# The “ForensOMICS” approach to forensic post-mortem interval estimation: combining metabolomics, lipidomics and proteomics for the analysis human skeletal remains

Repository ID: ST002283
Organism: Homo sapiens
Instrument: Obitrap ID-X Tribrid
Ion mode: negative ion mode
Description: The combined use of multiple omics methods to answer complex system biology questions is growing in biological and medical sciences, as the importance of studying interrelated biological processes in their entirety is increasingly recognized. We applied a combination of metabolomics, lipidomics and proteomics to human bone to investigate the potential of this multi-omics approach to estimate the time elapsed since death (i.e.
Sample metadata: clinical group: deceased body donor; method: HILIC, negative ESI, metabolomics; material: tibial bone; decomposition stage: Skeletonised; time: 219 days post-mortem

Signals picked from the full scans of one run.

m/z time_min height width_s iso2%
733.644 10.45 7.5e4 5 -
788.640 10.45 5.3e4 7 -
760.613 10.46 6.1e4 7 -
728.554 10.46 5.1e4 5 105
820.581 10.46 2.7e4 4 -
648.625 10.47 3.9e4 4 -
859.721 10.49 7.5e4 5 -
551.505 10.50 6.4e4 6 38
578.524 10.50 3.5e4 4 -
1161.820 10.51 6.1e4 5 31
868.591 10.51 2.7e4 39 -
884.742 10.52 1.5e5 4 17
672.604 10.52 1.1e5 5 30
800.689 10.52 5.7e4 9 -
583.471 10.53 6.6e4 5 -
923.714 10.53 3.6e4 9 -
810.715 10.54 7.7e4 10 -
595.531 10.57 9.0e4 6 38
377.243 10.57 3.0e4 3 -
722.664 10.58 8.8e4 5 -
913.604 10.58 8.7e4 95 -
972.659 10.58 8.0e4 105 -
673.648 10.58 6.2e4 7 -
902.574 10.58 4.7e4 63 -
622.550 10.58 4.6e4 5 -
559.553 10.58 3.3e4 4 -
964.630 10.58 3.0e4 52 -
766.690 10.59 5.4e4 4 -
822.717 10.59 4.0e4 7 -
812.687 10.59 2.9e4 4 -
707.595 10.60 3.4e4 12 -
840.726 10.61 1.1e5 4 20
830.698 10.61 1.0e5 4 34
647.632 10.61 5.1e4 12 -
859.663 10.61 4.4e4 6 -
849.631 10.61 3.2e4 11 -
683.596 10.61 2.8e4 5 -
633.591 10.62 3.0e4 6 -
713.639 10.63 1.0e5 5 -
810.625 10.64 4.7e4 6 -
697.577 10.64 3.2e4 6 -
496.831 10.64 2.7e4 13 -
866.741 10.66 1.2e5 5 20
920.597 10.66 1.1e5 144 -
764.637 10.66 4.9e4 4 -
757.663 10.66 4.8e4 7 -
1002.821 10.66 4.0e4 10 -
883.597 10.66 4.0e4 84 -
777.590 10.66 4.0e4 63 -
794.617 10.66 3.5e4 5 -
866.589 10.67 1.0e5 102 -
934.733 10.67 9.7e4 4 44
856.713 10.67 9.5e4 5 45
898.757 10.67 9.1e4 5 24
760.656 10.67 6.9e4 5 32
797.505 10.67 6.1e4 85 -
1044.698 10.67 5.7e4 83 -
699.661 10.67 3.3e4 9 -
824.732 10.68 8.9e4 9 30
878.553 10.68 8.3e4 34 -
770.685 10.68 7.0e4 5 -
728.630 10.68 5.9e4 5 -
733.647 10.68 3.7e4 4 -
377.242 10.68 3.0e4 4 -
738.659 10.69 7.7e4 6 -
845.699 10.69 6.4e4 5 -
846.704 10.69 6.0e4 5 -
814.703 10.71 4.8e4 11 -
1175.834 10.71 3.6e4 6 -
776.635 10.71 2.9e4 5 -
725.639 10.73 5.5e4 7 -
557.539 10.73 3.9e4 5 -
813.510 10.75 2.8e4 45 -
398.884 10.77 2.7e4 24 -
713.639 10.79 6.4e4 5 -
810.716 10.79 6.4e4 7 -
764.637 10.79 3.1e4 4 -
912.602 10.80 1.3e5 105 -
800.687 10.80 3.7e4 8 -
946.612 10.80 3.3e4 30 -
1062.829 10.80 3.3e4 7 -
760.615 10.80 3.1e4 19 -
914.603 10.81 5.2e4 56 -
711.630 10.81 3.8e4 6 -
793.607 10.81 2.8e4 49 -
836.731 10.82 1.4e5 6 -
826.703 10.82 1.0e5 5 -
974.662 10.82 3.5e4 27 -
908.640 10.82 2.9e4 28 -
782.570 10.83 3.6e4 22 -
954.649 10.84 1.6e5 123 -
766.576 10.84 1.1e5 111 -
710.627 10.84 6.5e4 4 -
727.656 10.84 3.5e4 9 -
963.633 10.84 3.3e4 39 -
726.649 10.84 2.9e4 8 -
832.563 10.84 1.5e5 74 -
827.692 10.84 1.2e5 7 30
956.647 10.84 9.7e4 90 -
849.670 10.84 4.8e4 7 -
736.680 10.84 4.7e4 5 -
757.544 10.84 4.4e4 56 -
917.669 10.86 3.3e4 22 -
1016.836 10.87 5.2e4 7 -
819.741 10.87 3.2e4 5 -
721.611 10.87 3.0e4 10 -
713.679 10.87 7.8e4 10 -
845.756 10.87 2.8e4 8 -
754.689 10.88 4.4e4 6 -
744.661 10.88 3.0e4 7 -
921.597 10.89 5.6e4 77 -
951.725 10.89 4.4e4 6 -
700.634 10.89 4.0e4 6 -
729.635 10.89 3.0e4 7 -
784.699 10.90 9.9e4 6 -
710.664 10.90 8.5e4 6 -
774.672 10.90 7.4e4 6 41
1080.828 10.90 3.1e4 6 -
854.742 10.92 4.1e4 5 -
952.727 10.92 3.7e4 7 -
785.703 10.93 5.9e4 4 -
838.746 10.93 5.3e4 9 -
680.653 10.93 4.7e4 4 -
684.573 10.94 4.2e4 5 -
635.632 10.96 5.0e4 5 -
739.655 10.96 2.8e4 7 -
1118.862 10.96 2.7e4 5 -
712.635 10.97 9.6e4 5 29
856.560 10.97 4.7e4 63 -
377.242 10.98 2.7e4 17 -
824.732 11.00 1.2e5 5 22
814.703 11.00 8.4e4 5 43
731.595 11.00 8.1e4 4 -
828.719 11.00 3.2e4 8 -
783.572 11.00 2.7e4 56 -
845.633 11.02 5.9e4 48 -
841.722 11.03 2.8e4 7 -
579.535 11.05 6.2e4 5 -
850.746 11.05 4.7e4 7 -
840.717 11.06 3.9e4 4 -
545.528 11.07 1.0e5 5 -
794.722 11.08 6.1e4 5 -
750.695 11.08 5.1e4 10 -
740.665 11.08 3.3e4 11 -
611.502 11.09 6.5e4 5 -
815.673 11.10 1.2e5 6 24
701.679 11.10 4.9e4 8 -
533.528 11.11 5.2e4 11 -
507.512 11.11 3.9e4 5 -
785.696 11.11 2.8e4 7 -
633.591 11.12 7.0e4 5 -
724.680 11.14 7.7e4 5 -
758.676 11.14 5.7e4 6 42
714.650 11.14 4.0e4 6 48
768.705 11.16 1.0e5 6 16
855.557 11.16 5.9e4 101 -
1034.676 11.16 3.3e4 76 -
798.714 11.16 3.1e4 6 -
865.586 11.17 1.3e5 108 -
791.605 11.17 1.2e5 82 -
675.663 11.17 3.4e4 9 -
793.607 11.17 2.8e4 25 -
727.694 11.19 3.3e4 14 -
828.708 11.25 3.6e4 5 -
738.695 11.27 3.1e4 12 -
1002.651 11.27 2.7e4 17 -
857.557 11.30 3.7e4 42 -
662.823 11.33 3.1e4 35 -
424.909 11.34 3.9e4 20 -
741.710 11.36 1.3e5 10 -
846.707 11.36 7.9e4 5 24
933.573 11.36 2.7e4 83 -
772.692 11.37 3.6e4 6 -
791.632 11.39 6.8e4 5 43
782.721 11.39 5.7e4 5 -
802.703 11.39 4.5e4 3 29
812.731 11.39 4.0e4 7 -
799.592 11.40 7.8e4 79 -
689.679 11.42 1.2e5 6 -
796.737 11.42 5.9e4 5 -
786.708 11.42 3.8e4 5 -
867.588 11.42 5.2e4 56 -
1045.701 11.42 4.8e4 63 -
767.725 11.42 4.8e4 11 -
876.611 11.42 3.6e4 34 -
839.614 11.42 3.3e4 14 -
1062.829 11.42 3.2e4 19 -
787.712 11.42 3.1e4 5 -
718.567 11.42 2.7e4 5 -
759.613 11.43 4.8e4 17 -
719.567 11.43 3.0e4 11 -
712.604 11.45 2.9e4 6 -
991.637 11.46 4.4e4 115 -
955.648 11.47 1.4e5 129 -
887.839 11.47 3.4e4 4 -
793.607 11.47 3.0e4 36 -
750.695 11.48 3.6e4 6 -
792.607 11.50 7.2e4 115 -
846.633 11.50 3.1e4 19 -
946.611 11.51 3.4e4 8 -
